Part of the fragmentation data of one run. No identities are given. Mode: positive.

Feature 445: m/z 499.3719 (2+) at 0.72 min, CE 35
147.3408 [17]
147.3491 [26]
147.3587 [51]
147.3685 [23]
164.9208 [16]
173.4627 [100]
177.1124 [18]
294.8787 [31]
362.8654 [23]
905.9767 [20]

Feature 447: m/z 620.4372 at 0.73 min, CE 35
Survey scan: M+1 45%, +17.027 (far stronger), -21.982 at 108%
89.0596 [30]
121.0643 [18]
133.0858 [24]
177.1123 [17]
233.1899 [19]
277.2159 [33]
318.1708 [14]
491.2844 [18]
603.4090 [47]
620.4409 [100]

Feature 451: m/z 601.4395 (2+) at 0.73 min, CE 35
133.0855 [55]
134.0887 [21]
147.3426 [16]
147.3532 [23]
147.3625 [43]
147.3730 [16]
173.4604 [100]
177.1118 [24]
417.2589 [17]
457.7191 [16]

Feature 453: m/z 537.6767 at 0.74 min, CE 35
89.0596 [99]
105.9910 [45]
113.8529 [55]
133.0859 [100]
242.2868 [54]
251.9491 [56]
297.3538 [47]

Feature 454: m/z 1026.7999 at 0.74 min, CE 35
104.9901 [50]
120.8458 [64]
146.9288 [64]
161.8619 [68]
212.8636 [84]
233.0509 [81]
471.9530 [100]

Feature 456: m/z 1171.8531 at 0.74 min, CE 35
112.0453 [62]
114.8641 [57]
142.9257 [66]
155.9297 [88]
209.1158 [77]
359.7473 [92]
372.1717 [100]
488.0710 [93]
1044.6716 [96]

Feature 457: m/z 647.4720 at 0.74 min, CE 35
89.0595 [100]
101.8578 [36]
133.0859 [79]
143.8961 [40]
151.9373 [42]
189.7895 [44]
279.0625 [35]
299.2570 [44]
361.6837 [36]
389.4759 [37]

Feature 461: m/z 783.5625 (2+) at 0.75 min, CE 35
173.4558 [100]
173.4655 [95]
220.5526 [20]
255.4116 [20]
739.0368 [19]
904.5850 [20]
1004.1501 [21]
1006.1940 [21]
1276.8955 [18]
1335.0483 [19]

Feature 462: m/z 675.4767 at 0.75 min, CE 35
89.0595 [100]
100.9844 [31]
103.9779 [34]
133.0860 [68]
144.9822 [35]
173.1238 [34]
267.7863 [33]
301.9246 [34]
347.8832 [34]
597.4496 [36]

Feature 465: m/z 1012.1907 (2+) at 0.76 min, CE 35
173.4556 [75]
173.4653 [100]
183.3223 [16]
243.3293 [15]
275.4890 [15]
331.9189 [15]
400.6869 [21]
1007.1959 [19]
1021.7234 [21]
1126.7826 [19]

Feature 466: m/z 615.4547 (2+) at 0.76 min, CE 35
133.0858 [20]
173.4556 [65]
173.4649 [100]
180.7134 [14]
289.9366 [15]
295.9651 [14]
474.6402 [15]
600.4630 [20]
640.4269 [14]
951.6022 [18]

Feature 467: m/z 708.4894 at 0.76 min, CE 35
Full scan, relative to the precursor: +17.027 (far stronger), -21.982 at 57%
89.0600 [24]
277.2166 [23]
383.1434 [27]
439.2069 [38]
495.2704 [51]
551.3287 [18]
607.3905 [29]
645.0237 [17]
663.4576 [69]
708.4978 [100]

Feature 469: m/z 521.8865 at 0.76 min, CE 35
89.0594 [100]
133.0859 [84]
241.2156 [74]
450.0131 [72]

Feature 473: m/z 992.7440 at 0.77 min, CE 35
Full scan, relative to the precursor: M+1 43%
103.0965 [41]
125.0753 [53]
176.2146 [74]
200.0669 [68]
252.8787 [65]
268.2120 [83]
519.6146 [75]
828.9948 [100]

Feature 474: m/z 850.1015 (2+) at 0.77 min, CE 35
173.4544 [30]
173.4639 [100]
303.9595 [12]
366.2151 [11]
378.2138 [10]
552.4944 [11]
758.9735 [11]
814.1918 [11]
1277.5592 [11]
1488.7563 [11]

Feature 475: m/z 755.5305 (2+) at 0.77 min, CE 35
147.3368 [33]
147.3471 [37]
147.3568 [78]
147.3665 [45]
147.3773 [31]
173.4565 [100]
173.4659 [75]
239.2609 [28]
708.8953 [34]
853.4135 [30]

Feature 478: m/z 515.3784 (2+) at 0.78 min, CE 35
148.5272 [10]
168.5666 [9]
173.4622 [100]
256.6587 [11]
263.4754 [11]
267.3172 [12]
287.3810 [14]
288.8300 [11]
375.8806 [11]
408.6791 [13]

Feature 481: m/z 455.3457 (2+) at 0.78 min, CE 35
133.0854 [31]
147.3400 [37]
147.3511 [60]
147.3602 [89]
147.3700 [39]
169.6569 [35]
173.4562 [89]
173.4654 [100]
628.9683 [30]
899.7452 [31]

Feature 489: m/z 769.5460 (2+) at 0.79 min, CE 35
133.0856 [73]
173.4552 [48]
173.4647 [100]
177.1118 [33]
221.1385 [16]
313.9232 [12]
331.3766 [13]
599.3620 [12]
769.5488 [19]
1048.6562 [17]

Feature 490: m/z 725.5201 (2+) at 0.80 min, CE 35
133.0856 [17]
173.4595 [100]
212.7741 [7]
281.5007 [8]
347.1350 [9]
474.0363 [9]
516.7715 [8]
638.1447 [8]
663.5524 [8]
996.2988 [9]

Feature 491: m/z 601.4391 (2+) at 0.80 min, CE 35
133.0856 [30]
173.4632 [100]
177.1117 [11]
202.3187 [9]
334.8898 [9]
396.3666 [8]
540.2162 [9]
577.6287 [10]
629.3773 [8]
933.8174 [10]

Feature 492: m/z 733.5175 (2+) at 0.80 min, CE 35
133.0855 [30]
173.4545 [33]
173.4640 [100]
177.1119 [27]
212.9249 [10]
278.6582 [10]
500.6998 [9]
697.7205 [9]
1186.8389 [12]
1466.8773 [11]

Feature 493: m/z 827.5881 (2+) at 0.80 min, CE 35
147.3546 [42]
147.3640 [34]
147.3749 [19]
173.4585 [100]
187.5212 [18]
327.4553 [18]
469.1884 [17]
717.5107 [19]
1262.8715 [20]
1650.5707 [23]

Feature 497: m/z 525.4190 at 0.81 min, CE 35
72.0972 [34]
89.0595 [100]
133.0856 [72]
164.9201 [44]
177.1128 [40]
263.3060 [30]
306.8522 [84]
370.8380 [35]

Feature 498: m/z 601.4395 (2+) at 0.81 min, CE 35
133.0856 [35]
173.4541 [23]
173.4635 [100]
177.1117 [18]
182.6848 [8]
190.1227 [9]
205.0353 [9]
359.1587 [11]
382.6603 [10]
417.2624 [11]

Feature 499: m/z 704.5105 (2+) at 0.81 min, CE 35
147.3449 [27]
147.3542 [43]
147.3643 [29]
147.3742 [21]
147.3831 [17]
173.4584 [100]
383.7488 [17]
620.3641 [20]
944.7575 [17]
1301.4469 [17]

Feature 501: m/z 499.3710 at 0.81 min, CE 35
89.0594 [100]
101.0598 [43]
120.9767 [37]
144.0799 [40]
164.9203 [48]
177.1121 [54]
285.2320 [42]
294.8785 [69]
329.7712 [45]

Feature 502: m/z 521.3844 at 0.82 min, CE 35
89.0595 [100]
95.9605 [38]
164.9206 [46]
446.0315 [41]
502.1694 [53]

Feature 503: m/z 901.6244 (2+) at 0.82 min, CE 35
173.4573 [100]
173.4666 [39]
209.0100 [12]
343.1723 [12]
411.4156 [15]
436.2332 [12]
605.4476 [14]
637.3519 [12]
774.9376 [13]
1075.4279 [12]

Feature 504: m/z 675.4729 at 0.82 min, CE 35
89.0595 [100]
133.0857 [48]
145.0229 [32]
148.9342 [30]
225.0236 [34]
296.3489 [30]
309.9721 [32]
382.2917 [32]
428.8010 [37]
651.5579 [30]

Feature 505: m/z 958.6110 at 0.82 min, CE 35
101.0353 [44]
105.8865 [48]
117.0260 [48]
127.0529 [59]
222.0051 [78]
492.9578 [89]
532.4457 [88]
533.4016 [81]
805.1689 [100]

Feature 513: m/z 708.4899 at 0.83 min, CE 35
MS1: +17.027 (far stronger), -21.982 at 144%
89.0599 [27]
133.0866 [28]
439.2063 [45]
489.3327 [16]
495.2700 [68]
551.3315 [32]
607.3959 [39]
663.4584 [54]
691.4650 [25]
708.4994 [100]

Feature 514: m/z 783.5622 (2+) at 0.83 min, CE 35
133.0854 [8]
161.0306 [9]
173.4541 [24]
173.4637 [100]
212.1984 [8]
248.6557 [10]
251.3755 [9]
378.0341 [8]
1042.3961 [10]
1475.3440 [12]

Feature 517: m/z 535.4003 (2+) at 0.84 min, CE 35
133.0857 [96]
147.3398 [30]
147.3487 [30]
147.3598 [60]
147.3684 [34]
173.4552 [53]
173.4648 [100]
177.1118 [56]
221.1381 [25]
426.9832 [26]

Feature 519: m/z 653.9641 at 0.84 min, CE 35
89.0596 [10]
173.4593 [100]
220.1653 [9]
300.4230 [11]
358.8352 [9]

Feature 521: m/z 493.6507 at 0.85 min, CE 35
72.8235 [9]
89.0597 [10]
89.3682 [7]
97.0852 [7]
173.4621 [100]
312.5950 [7]
360.5650 [8]
442.7631 [7]

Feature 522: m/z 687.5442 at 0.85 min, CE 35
89.0595 [100]
133.0855 [94]
177.1119 [81]
190.8050 [73]
298.1140 [59]
303.1797 [64]
419.9175 [60]
552.9686 [61]
632.3523 [62]
687.5466 [62]

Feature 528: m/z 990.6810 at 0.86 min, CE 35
99.0405 [43]
217.0333 [74]
268.9056 [72]
315.6760 [71]
489.7758 [73]
631.4066 [82]
684.5906 [100]

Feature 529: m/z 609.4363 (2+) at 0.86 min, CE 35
133.0857 [14]
147.3279 [16]
147.3371 [18]
147.3455 [18]
147.3564 [50]
147.3668 [25]
147.3869 [14]
173.4624 [100]
336.5312 [14]
1085.6632 [16]

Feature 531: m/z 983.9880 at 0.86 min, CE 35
130.4224 [15]
152.2403 [14]
158.4642 [15]
171.8643 [13]
172.7727 [15]
173.4630 [100]
175.5785 [14]
204.1521 [16]
230.2702 [16]
391.4865 [17]

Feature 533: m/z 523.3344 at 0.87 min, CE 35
73.0281 [56]
89.0596 [100]
124.0675 [44]
133.0855 [71]
155.0804 [50]
217.8737 [44]
250.1908 [46]
376.9076 [45]

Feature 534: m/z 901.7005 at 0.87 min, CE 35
133.0855 [100]
153.1679 [35]
169.1207 [31]
177.1119 [84]
461.9761 [38]
574.3945 [38]
739.5033 [42]

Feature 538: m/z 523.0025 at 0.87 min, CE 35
89.0596 [100]
124.1375 [44]
133.0856 [48]
168.8103 [41]
230.1445 [40]
317.2907 [45]

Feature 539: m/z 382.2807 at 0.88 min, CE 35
113.0885 [29]
115.0754 [36]
133.0857 [39]
145.9339 [33]
151.8329 [30]
164.9200 [100]
284.8691 [38]
382.2844 [38]

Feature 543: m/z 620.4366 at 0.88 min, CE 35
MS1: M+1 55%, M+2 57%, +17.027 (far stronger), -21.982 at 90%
89.0595 [23]
133.0856 [23]
233.1887 [19]
277.2152 [20]
414.7834 [15]
491.2852 [16]
537.8613 [13]
586.0002 [15]
603.4091 [38]
620.4407 [100]

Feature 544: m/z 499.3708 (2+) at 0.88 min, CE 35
164.9200 [27]
173.4570 [100]
173.4662 [58]
200.3316 [16]
328.2744 [16]
362.8639 [27]
516.3597 [19]
561.2274 [18]
707.1497 [21]
776.9788 [20]

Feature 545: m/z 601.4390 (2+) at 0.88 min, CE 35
133.0858 [24]
134.0890 [16]
173.4591 [100]
230.4111 [9]
287.1804 [9]
585.4465 [10]
606.6971 [9]
677.5317 [9]
961.8580 [10]
974.2407 [8]

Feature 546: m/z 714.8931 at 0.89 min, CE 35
89.0601 [100]
142.1407 [64]
214.1269 [71]
241.7884 [69]
404.9585 [71]
418.2256 [66]
472.9372 [81]
486.8560 [69]
504.2517 [69]
663.1307 [72]

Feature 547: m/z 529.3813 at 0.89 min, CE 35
71.0855 [65]
87.0730 [43]
89.0595 [100]
91.1261 [40]
93.0433 [44]
102.0332 [47]
133.0855 [69]
146.8169 [48]
170.0682 [48]
303.6760 [51]

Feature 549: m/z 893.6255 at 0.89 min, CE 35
102.0197 [55]
105.9700 [67]
419.7133 [90]
513.8459 [100]
535.9934 [94]
688.2227 [97]
807.0770 [100]
843.6968 [94]

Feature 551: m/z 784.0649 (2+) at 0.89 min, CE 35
133.0853 [17]
173.4589 [100]
263.1082 [14]
691.8483 [17]
860.6317 [14]
932.7167 [16]
942.1971 [16]
1522.0699 [20]
1531.5559 [14]
1534.3505 [16]

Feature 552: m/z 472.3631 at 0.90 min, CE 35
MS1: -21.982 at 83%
89.0596 [90]
91.9775 [89]
94.8623 [75]
133.0858 [100]
276.7234 [75]
358.6527 [73]
472.3613 [83]

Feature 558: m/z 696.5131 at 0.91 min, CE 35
89.0594 [100]
92.0340 [30]
133.0857 [36]
147.9700 [36]
167.9260 [29]
177.9939 [35]
277.2207 [32]

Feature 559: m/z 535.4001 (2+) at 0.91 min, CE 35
133.0857 [77]
147.3481 [21]
147.3588 [38]
147.3678 [20]
147.3772 [16]
173.4617 [100]
177.1118 [33]
221.1379 [25]
746.8185 [18]
794.0110 [15]

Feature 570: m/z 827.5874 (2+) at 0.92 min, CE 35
143.8004 [16]
173.4625 [100]
226.8489 [14]
321.4704 [14]
408.6642 [14]
888.4650 [14]
920.3773 [15]
1066.5793 [16]
1116.2153 [14]
1610.0950 [25]

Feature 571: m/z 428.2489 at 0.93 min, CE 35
87.0440 [87]
89.0354 [63]
164.9200 [100]
192.1634 [75]
326.8835 [61]

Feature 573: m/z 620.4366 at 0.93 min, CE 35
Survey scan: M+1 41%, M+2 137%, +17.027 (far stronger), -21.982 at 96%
89.0595 [26]
121.0647 [13]
133.0858 [19]
233.1897 [11]
277.2145 [10]
372.2333 [9]
491.2865 [9]
602.4042 [9]
603.4077 [28]
620.4416 [100]

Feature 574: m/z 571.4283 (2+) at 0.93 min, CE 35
133.0856 [59]
173.4550 [32]
173.4641 [100]
177.1118 [32]
368.8231 [16]
476.7498 [15]
537.3470 [15]
555.4355 [22]
573.3607 [16]
587.4028 [15]

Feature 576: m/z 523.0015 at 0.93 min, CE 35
89.0595 [100]
133.0855 [96]
143.8888 [47]
160.8661 [46]
222.8251 [46]
244.8329 [53]
284.1850 [46]
363.3247 [53]
476.5606 [51]
484.2541 [52]

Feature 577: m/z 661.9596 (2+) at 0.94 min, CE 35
147.3429 [33]
147.3533 [27]
147.3627 [44]
147.3727 [20]
147.3830 [17]
173.4597 [100]
368.6919 [15]
440.3763 [16]
665.7346 [17]
1072.0782 [18]

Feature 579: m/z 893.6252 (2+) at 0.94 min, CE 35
173.4619 [100]
248.0509 [10]
254.8963 [10]
284.6986 [13]
355.0840 [10]
414.6747 [12]
529.5405 [11]
793.1899 [13]
823.8839 [12]
893.6350 [33]

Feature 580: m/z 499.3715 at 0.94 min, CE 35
89.0596 [100]
116.8965 [49]
133.0858 [55]
158.9640 [43]
164.9200 [78]
195.0933 [50]
252.3118 [43]
277.9269 [45]
294.8791 [61]
410.8309 [49]

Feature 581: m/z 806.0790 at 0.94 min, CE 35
89.0595 [53]
123.9207 [40]
133.0858 [100]
237.8359 [47]
262.2245 [50]
285.7497 [48]
298.2496 [48]
379.1210 [53]
404.0734 [53]
487.9035 [51]

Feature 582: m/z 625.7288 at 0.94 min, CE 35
88.8721 [43]
89.0596 [100]
93.0743 [46]
121.1376 [40]
133.0855 [56]
140.8434 [37]
224.1370 [46]
498.0502 [54]

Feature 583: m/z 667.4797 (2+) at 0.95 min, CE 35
147.3435 [33]
147.3531 [45]
147.3629 [81]
147.3724 [38]
147.3824 [34]
173.4565 [100]
173.4660 [72]
459.4198 [29]
662.7068 [29]
669.4192 [49]

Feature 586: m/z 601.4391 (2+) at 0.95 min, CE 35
133.0857 [45]
173.4589 [100]
177.1118 [13]
221.7854 [10]
417.2577 [11]
457.0274 [11]
556.7139 [11]
815.6384 [11]
818.8860 [11]
959.5258 [11]

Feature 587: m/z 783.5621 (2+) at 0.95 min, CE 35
133.0857 [13]
173.4634 [100]
558.0925 [12]
624.1190 [13]
757.1317 [13]
802.0615 [14]
941.0493 [13]
1284.2025 [15]
1299.6846 [13]
1522.0524 [23]

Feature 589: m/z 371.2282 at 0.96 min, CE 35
69.9059 [41]
75.0631 [35]
89.0596 [31]
101.0596 [53]
111.0440 [67]
129.0545 [100]
147.0651 [49]
237.7894 [36]
274.0561 [32]

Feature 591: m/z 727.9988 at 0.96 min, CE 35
89.0602 [100]
107.9978 [22]
133.0865 [35]
149.9523 [24]
203.9126 [24]
208.7639 [23]
267.2117 [23]
270.7995 [22]

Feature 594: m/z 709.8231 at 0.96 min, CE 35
89.0602 [100]
133.0865 [67]
177.1125 [34]
182.7959 [31]
456.3211 [29]
471.5075 [32]
496.2728 [54]
664.4604 [55]
693.4196 [29]
704.9194 [30]

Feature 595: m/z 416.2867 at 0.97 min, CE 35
65.9042 [51]
89.0596 [100]
128.0383 [56]
207.0058 [63]
271.7212 [54]
292.0809 [71]
299.0621 [54]
365.9008 [54]
371.2276 [74]
391.7919 [56]

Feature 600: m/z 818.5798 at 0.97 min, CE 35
89.0595 [100]
133.0858 [66]
167.1787 [58]
167.1868 [61]
249.1473 [59]
432.4404 [65]
528.9985 [67]
591.4399 [71]
616.6383 [64]
640.5870 [61]

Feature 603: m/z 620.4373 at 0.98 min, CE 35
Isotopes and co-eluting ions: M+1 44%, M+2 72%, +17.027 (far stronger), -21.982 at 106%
89.0595 [40]
121.0646 [17]
133.0857 [23]
147.0803 [13]
149.1732 [13]
165.0908 [20]
277.2162 [28]
491.2878 [16]
603.4093 [31]
620.4405 [100]

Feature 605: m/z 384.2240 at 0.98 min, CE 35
117.0908 [100]
153.1807 [36]
175.1323 [32]
309.0428 [35]

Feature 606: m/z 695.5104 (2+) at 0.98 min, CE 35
173.4539 [16]
173.4635 [100]
457.6874 [9]
593.6132 [8]
1068.0751 [8]
1170.2284 [9]
1205.9692 [8]
1338.1686 [8]
1345.9587 [11]
1379.2682 [9]

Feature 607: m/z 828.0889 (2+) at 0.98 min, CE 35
147.3408 [18]
147.3501 [20]
147.3596 [48]
147.3695 [23]
147.3779 [20]
173.4628 [100]
383.1218 [18]
684.0027 [19]
785.2190 [18]
1610.1068 [23]

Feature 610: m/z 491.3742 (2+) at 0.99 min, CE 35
133.0855 [24]
173.4547 [20]
173.4636 [100]
177.1118 [27]
194.3566 [17]
220.9344 [24]
288.9219 [34]
450.9671 [17]
493.3138 [65]
601.8774 [16]

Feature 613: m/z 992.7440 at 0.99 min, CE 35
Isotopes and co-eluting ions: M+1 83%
173.0406 [82]
185.8922 [75]
245.8238 [86]
261.0930 [84]
303.2563 [100]
364.0993 [85]
364.2162 [92]
624.4634 [91]
839.0517 [94]
938.6762 [94]

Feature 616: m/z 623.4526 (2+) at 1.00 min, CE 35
133.0855 [13]
137.0121 [8]
173.4363 [8]
173.4622 [100]
272.9036 [10]
376.6601 [8]
384.2614 [10]
625.3916 [12]
676.9764 [12]
1108.9165 [11]

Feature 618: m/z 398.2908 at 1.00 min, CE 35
289.0718 [79]
296.1316 [91]
300.8361 [100]
347.7605 [77]
355.9700 [90]
369.2361 [93]

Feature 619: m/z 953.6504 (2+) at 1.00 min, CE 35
173.4619 [100]
242.9399 [14]
294.9359 [15]
368.5005 [14]
473.7103 [14]
625.8132 [13]
1195.2529 [14]
1473.2902 [18]
1550.5568 [15]
1673.4440 [15]

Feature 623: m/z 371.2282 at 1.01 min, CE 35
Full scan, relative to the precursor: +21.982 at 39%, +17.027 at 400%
71.0853 [51]
80.0222 [34]
96.9818 [33]
111.0441 [46]
129.0543 [100]
147.0652 [54]
268.2634 [58]
297.3283 [38]

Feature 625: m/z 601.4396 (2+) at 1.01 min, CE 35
133.0855 [71]
147.3458 [31]
147.3550 [80]
147.3645 [34]
147.3751 [33]
173.4557 [45]
173.4647 [100]
177.1122 [28]
178.1158 [28]
262.9221 [28]

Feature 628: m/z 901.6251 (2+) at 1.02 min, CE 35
171.0473 [9]
173.4573 [100]
173.4670 [42]
224.8190 [9]
271.9634 [9]
603.5350 [13]
1217.4896 [10]
1286.8666 [10]
1429.7014 [12]
1511.9919 [10]

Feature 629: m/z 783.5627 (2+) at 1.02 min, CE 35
173.4566 [100]
173.4663 [64]
181.0560 [12]
222.9641 [12]
284.2447 [13]
512.6135 [13]
714.3408 [13]
787.5970 [13]
796.7861 [14]
1086.0042 [13]

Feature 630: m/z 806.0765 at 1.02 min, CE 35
89.0594 [100]
90.0799 [36]
106.1075 [40]
124.9500 [49]
133.0858 [75]
178.0063 [59]
239.2724 [80]
265.7029 [64]
548.7640 [76]

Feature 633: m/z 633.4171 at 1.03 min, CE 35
98.1342 [39]
116.0977 [34]
123.9506 [38]
234.1816 [38]
299.8878 [37]
531.6545 [39]
575.0331 [44]
633.4127 [100]

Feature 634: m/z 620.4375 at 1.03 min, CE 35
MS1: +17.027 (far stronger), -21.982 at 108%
89.0596 [26]
133.0857 [33]
177.1124 [14]
233.1898 [20]
277.2162 [21]
363.7988 [14]
491.2863 [25]
505.6163 [17]
603.4100 [41]
620.4404 [100]

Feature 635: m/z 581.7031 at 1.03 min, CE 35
89.0596 [100]
398.1482 [62]
447.3879 [64]

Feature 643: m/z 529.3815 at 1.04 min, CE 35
89.0595 [100]
143.0079 [44]
168.1050 [38]
177.1116 [43]
365.7307 [35]
372.1202 [38]

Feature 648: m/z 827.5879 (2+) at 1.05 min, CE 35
149.8220 [4]
173.4617 [100]
175.7857 [5]
186.2022 [5]
193.7476 [5]
357.0218 [5]
1184.4152 [7]
1352.8235 [7]
1609.0911 [9]

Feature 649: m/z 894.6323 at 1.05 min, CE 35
134.0534 [67]
142.0359 [85]
174.8995 [85]
281.9634 [93]
317.3602 [85]
340.4084 [92]
363.8878 [100]
425.7549 [93]
451.0160 [98]
512.1987 [92]

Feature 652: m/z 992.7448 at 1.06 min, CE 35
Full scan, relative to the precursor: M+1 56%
115.9676 [48]
151.1468 [69]
159.8690 [71]
259.2749 [70]
814.5912 [100]

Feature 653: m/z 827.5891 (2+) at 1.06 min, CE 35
166.5190 [11]
173.4587 [100]
173.4679 [22]
211.7796 [10]
213.8375 [10]
273.3293 [11]
282.3296 [9]
311.5604 [10]
380.8225 [9]
817.6567 [11]

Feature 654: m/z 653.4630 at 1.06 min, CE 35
89.0594 [100]
101.9804 [80]
104.9441 [82]
291.3162 [84]
350.2157 [82]
392.1725 [85]
451.8427 [81]
647.8764 [90]

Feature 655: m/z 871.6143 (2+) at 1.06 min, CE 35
147.3434 [20]
147.3522 [38]
147.3633 [43]
147.3726 [19]
173.4620 [100]
266.9850 [15]
1074.7825 [16]
1456.3030 [15]
1514.0112 [17]
1697.1796 [21]

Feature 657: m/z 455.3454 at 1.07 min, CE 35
72.0943 [74]
94.9500 [75]
133.0861 [100]
138.0243 [83]
312.6954 [92]

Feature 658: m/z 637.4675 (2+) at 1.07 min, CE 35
164.3400 [8]
167.9074 [8]
173.4545 [18]
173.4633 [100]
280.5500 [9]
282.5063 [10]
315.8238 [9]
367.8016 [10]
622.6311 [10]
978.4950 [13]

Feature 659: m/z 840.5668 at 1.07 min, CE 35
100.9751 [14]
103.8945 [16]
108.9806 [17]
225.9865 [23]
227.2009 [35]
261.0861 [24]
285.9417 [27]
501.5156 [32]
710.7260 [31]
840.5692 [100]

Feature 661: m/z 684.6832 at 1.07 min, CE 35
89.0596 [100]
90.9526 [45]
97.1096 [54]
118.1242 [44]
133.0857 [84]
272.2148 [44]
275.1996 [42]
442.0856 [56]
478.1974 [46]
591.6151 [45]

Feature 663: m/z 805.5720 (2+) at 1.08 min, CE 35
173.4568 [100]
173.4664 [62]
325.8292 [21]
362.0165 [20]
454.2500 [22]
508.9269 [20]
801.9924 [22]
848.7190 [22]
1078.2178 [21]
1397.2612 [23]

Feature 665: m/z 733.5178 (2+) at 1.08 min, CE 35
173.4593 [100]
177.1118 [10]
526.1664 [10]
539.4038 [10]
776.8495 [10]
921.2161 [10]
966.5297 [11]
1058.9591 [11]
1167.3162 [12]
1412.4991 [11]

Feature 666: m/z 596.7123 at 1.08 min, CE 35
89.0594 [100]
133.0858 [71]
177.1114 [59]
527.0170 [37]
579.4814 [53]

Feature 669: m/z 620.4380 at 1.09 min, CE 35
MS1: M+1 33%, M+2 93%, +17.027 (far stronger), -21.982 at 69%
89.0595 [39]
133.0858 [44]
147.0801 [15]
209.1538 [15]
233.1897 [29]
277.2163 [34]
491.2825 [16]
581.4044 [15]
603.4084 [37]
620.4406 [100]

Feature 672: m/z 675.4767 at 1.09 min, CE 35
89.0594 [100]
95.0058 [54]
99.9588 [53]
133.0858 [53]
169.8018 [58]
246.8242 [52]
466.7104 [56]
486.7283 [58]
593.3958 [55]
608.4641 [64]

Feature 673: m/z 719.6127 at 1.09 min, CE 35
89.0600 [27]
147.3394 [15]
147.3490 [19]
147.3597 [46]
147.3692 [19]
147.3776 [16]
173.4607 [100]
186.7274 [13]
321.4491 [13]
614.5015 [15]

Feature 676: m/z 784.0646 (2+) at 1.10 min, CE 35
165.3067 [6]
173.4613 [100]
192.4827 [6]
293.1211 [7]
295.4142 [6]
306.2752 [6]
498.3888 [7]
784.0662 [11]
853.1621 [8]
1522.0448 [9]

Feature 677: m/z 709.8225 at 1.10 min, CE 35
87.0443 [40]
88.1011 [41]
89.0600 [100]
119.9193 [37]
133.0867 [82]
145.0889 [38]
256.0546 [43]
287.9695 [37]
425.8499 [38]
614.4471 [38]

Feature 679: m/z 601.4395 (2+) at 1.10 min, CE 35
133.0857 [59]
147.3456 [20]
147.3556 [46]
147.3654 [26]
147.3749 [18]
173.4629 [100]
417.2608 [21]
585.4489 [19]
607.7706 [20]
840.3668 [18]

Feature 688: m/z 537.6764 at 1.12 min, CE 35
88.8696 [35]
89.0595 [100]
133.0858 [79]
135.8580 [33]
147.9649 [35]
167.8247 [40]
212.0706 [39]
218.8907 [34]
478.4389 [34]
533.0236 [38]

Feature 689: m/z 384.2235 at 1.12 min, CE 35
83.0662 [47]
87.0439 [50]
117.0908 [100]
175.1326 [80]
286.3528 [46]
316.8672 [46]

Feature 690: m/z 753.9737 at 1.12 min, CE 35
89.0596 [80]
99.0424 [49]
111.9801 [57]
112.9402 [49]
133.0855 [58]
139.9991 [57]
231.8821 [78]
234.1315 [75]
373.3760 [100]

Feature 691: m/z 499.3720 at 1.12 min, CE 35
69.9051 [49]
89.0596 [70]
90.9762 [49]
105.9519 [48]
158.9643 [51]
164.9199 [89]
219.1921 [53]
294.8779 [100]
410.7635 [55]
416.5095 [49]

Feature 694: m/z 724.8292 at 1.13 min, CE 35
87.0443 [27]
89.0602 [100]
133.0867 [71]
177.1132 [19]
193.8691 [15]
245.2348 [14]
310.3014 [16]
427.4098 [18]
482.2822 [15]
597.5054 [16]

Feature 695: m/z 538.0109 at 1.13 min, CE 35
75.9998 [32]
76.9844 [31]
83.0801 [34]
89.0595 [100]
94.0068 [32]
124.8354 [33]
133.0322 [30]
133.0857 [58]
184.8194 [36]

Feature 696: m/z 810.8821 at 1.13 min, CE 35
106.9955 [61]
174.1979 [78]
213.8922 [92]
354.2774 [88]
363.6846 [98]
480.2865 [100]
481.1387 [96]
547.0764 [93]
669.1353 [97]
701.2688 [91]

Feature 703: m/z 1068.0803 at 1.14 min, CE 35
138.8436 [60]
152.8225 [70]
157.1456 [58]
225.2191 [70]
239.8203 [69]
297.0948 [70]
324.0907 [70]
351.1561 [100]

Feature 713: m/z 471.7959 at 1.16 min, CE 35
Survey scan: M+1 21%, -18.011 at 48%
70.0993 [56]
89.0597 [100]
120.0920 [55]
131.1549 [62]
135.8850 [58]
142.1117 [52]
214.0424 [57]
269.7719 [57]
316.6614 [62]

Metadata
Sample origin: Homo sapiens
Instrument: Obitrap ID-X Tribrid
Time: 2-10 days (fresh, pre-placement)
Decomposition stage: Fresh
Method: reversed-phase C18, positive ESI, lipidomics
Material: tibial bone
Clinical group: deceased body donor
Data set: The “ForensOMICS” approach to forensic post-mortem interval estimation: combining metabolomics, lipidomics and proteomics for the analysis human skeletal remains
